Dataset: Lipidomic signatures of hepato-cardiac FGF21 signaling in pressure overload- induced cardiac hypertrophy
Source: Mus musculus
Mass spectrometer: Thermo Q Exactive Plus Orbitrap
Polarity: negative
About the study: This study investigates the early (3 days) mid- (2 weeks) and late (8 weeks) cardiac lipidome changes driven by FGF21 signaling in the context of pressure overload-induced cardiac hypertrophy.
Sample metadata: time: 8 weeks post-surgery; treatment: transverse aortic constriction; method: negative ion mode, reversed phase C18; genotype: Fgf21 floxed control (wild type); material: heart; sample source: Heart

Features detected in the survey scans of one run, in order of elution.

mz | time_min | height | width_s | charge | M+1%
161.8928 | 0.12 | 3.3e5 | 4 | - | -
180.9724 | 0.16 | 1.7e5 | 20 | - | -
210.8479 | 0.16 | 7.9e4 | 4 | - | -
198.9034 | 0.22 | 2.2e5 | 9 | - | -
184.8887 | 0.23 | 3.8e5 | 9 | - | -
161.8928 | 0.23 | 3.0e5 | 6 | - | -
176.8583 | 0.25 | 6.2e4 | 7 | - | -
161.8928 | 0.28 | 3.1e5 | 7 | - | -
210.8478 | 0.35 | 6.6e4 | 8 | - | -
158.0810 | 0.38 | 2.5e5 | 16 | - | -
161.8928 | 0.39 | 3.4e5 | 7 | - | -
198.9034 | 0.43 | 2.9e5 | 15 | - | -
218.8772 | 0.44 | 1.4e5 | 8 | - | -
330.8576 | 0.47 | 2.5e5 | 4 | - | -
218.8242 | 0.52 | 4.0e5 | 10 | - | -
151.8884 | 0.52 | 1.5e5 | 8 | - | -
238.9316 | 0.55 | 2.4e5 | 12 | - | -
192.9279 | 0.55 | 1.2e5 | 13 | - | -
243.0772 | 0.55 | 1.0e5 | 14 | - | -
207.0102 | 0.59 | 2.0e5 | 14 | - | -
217.0098 | 0.59 | 6.5e4 | 11 | - | -
226.9654 | 0.62 | 2.0e5 | 8 | - | -
187.0965 | 0.62 | 1.5e5 | 10 | - | -
218.9767 | 0.62 | 1.3e5 | 8 | - | -
173.0808 | 0.62 | 1.1e5 | 13 | - | -
173.0293 | 0.62 | 7.6e4 | 11 | - | -
216.8789 | 0.65 | 3.8e5 | 21 | - | -
193.9257 | 0.65 | 3.7e5 | 12 | - | -
198.8635 | 0.65 | 3.6e5 | 37 | - | -
223.1084 | 0.65 | 3.4e5 | 6 | - | -
157.8840 | 0.65 | 3.2e5 | 13 | - | -
163.8864 | 0.65 | 3.2e5 | 24 | - | -
160.8850 | 0.65 | 3.1e5 | 9 | - | -
224.8798 | 0.65 | 3.0e5 | 9 | - | -
221.8783 | 0.65 | 2.9e5 | 9 | - | -
203.9401 | 0.65 | 2.7e5 | 15 | - | -
218.8772 | 0.65 | 2.4e5 | 13 | - | -
156.9798 | 0.65 | 2.4e5 | 9 | - | -
346.0563 | 0.65 | 1.9e5 | 11 | - | -
184.8629 | 0.65 | 1.9e5 | 23 | - | -
178.8872 | 0.65 | 1.9e5 | 15 | - | -
161.9123 | 0.65 | 1.9e5 | 23 | - | -
859.5871 | 0.65 | 1.8e5 | 13 | - | -
274.8959 | 0.65 | 1.8e5 | 21 | - | -
228.8532 | 0.65 | 1.7e5 | 12 | - | -
236.9298 | 0.65 | 1.7e5 | 13 | - | -
306.9095 | 0.65 | 1.5e5 | 10 | - | -
175.8876 | 0.65 | 1.2e5 | 13 | - | -
243.9527 | 0.65 | 1.2e5 | 10 | - | -
177.8878 | 0.65 | 9.5e4 | 13 | - | -
491.0338 | 0.65 | 9.0e4 | 13 | - | -
233.9302 | 0.65 | 8.5e4 | 16 | - | -
256.9063 | 0.65 | 8.3e4 | 10 | - | -
174.8869 | 0.65 | 8.2e4 | 13 | - | -
185.8630 | 0.65 | 8.0e4 | 12 | - | -
241.8294 | 0.65 | 7.4e4 | 21 | - | -
226.9940 | 0.65 | 7.2e4 | 16 | - | -
183.8550 | 0.65 | 6.8e4 | 18 | - | -
305.0230 | 0.65 | 6.7e4 | 9 | - | -
289.9493 | 0.69 | 4.1e5 | 7 | - | -
201.9399 | 0.69 | 3.7e5 | 13 | - | -
198.9409 | 0.69 | 3.4e5 | 15 | - | -
172.0967 | 0.69 | 2.6e5 | 13 | - | -
206.9416 | 0.69 | 2.0e5 | 13 | - | -
175.9676 | 0.69 | 1.8e5 | 7 | - | -
259.9009 | 0.69 | 1.4e5 | 19 | - | -
176.8865 | 0.69 | 1.2e5 | 13 | - | -
234.9290 | 0.69 | 9.0e4 | 14 | - | -
229.1437 | 0.69 | 8.4e4 | 7 | - | -
235.9304 | 0.69 | 7.9e4 | 9 | - | -
319.0024 | 0.69 | 7.6e4 | 13 | - | -
275.8958 | 0.69 | 7.5e4 | 11 | - | -
230.9311 | 0.69 | 7.2e4 | 15 | - | -
223.1335 | 0.69 | 7.2e4 | 7 | - | -
206.8996 | 0.69 | 6.7e4 | 8 | - | -
177.9074 | 0.69 | 6.3e4 | 34 | - | -
173.1171 | 0.72 | 8.8e4 | 5 | - | -
465.0570 | 0.74 | 9.8e4 | 4 | - | -
244.8290 | 0.74 | 6.3e4 | 27 | - | -
436.3071 | 0.76 | 8.5e4 | 3 | - | -
337.8561 | 0.76 | 7.8e4 | 18 | - | -
206.8783 | 0.76 | 6.9e4 | 12 | - | -
300.8655 | 0.76 | 6.7e4 | 16 | - | -
306.8680 | 0.76 | 6.4e4 | 25 | - | -
304.8659 | 0.78 | 1.0e5 | 20 | - | -
341.8879 | 0.78 | 8.3e4 | 10 | - | -
333.8566 | 0.79 | 3.2e5 | 22 | 1 | 11
176.8582 | 0.79 | 1.3e5 | 13 | - | -
241.8251 | 0.79 | 1.1e5 | 19 | - | -
242.8232 | 0.80 | 4.1e5 | 37 | - | -
309.1746 | 0.80 | 1.5e5 | 3 | - | -
209.9483 | 0.80 | 1.3e5 | 14 | - | -
302.8651 | 0.80 | 8.6e4 | 20 | - | -
298.8671 | 0.80 | 7.9e4 | 27 | - | -
248.8256 | 0.81 | 3.7e5 | 37 | - | -
332.8558 | 0.81 | 2.0e5 | 22 | - | -
279.1636 | 0.81 | 1.3e5 | 3 | - | -
194.0813 | 0.81 | 7.8e4 | 5 | - | -
338.8578 | 0.82 | 2.2e5 | 27 | - | -
555.2730 | 0.82 | 6.2e4 | 3 | - | -
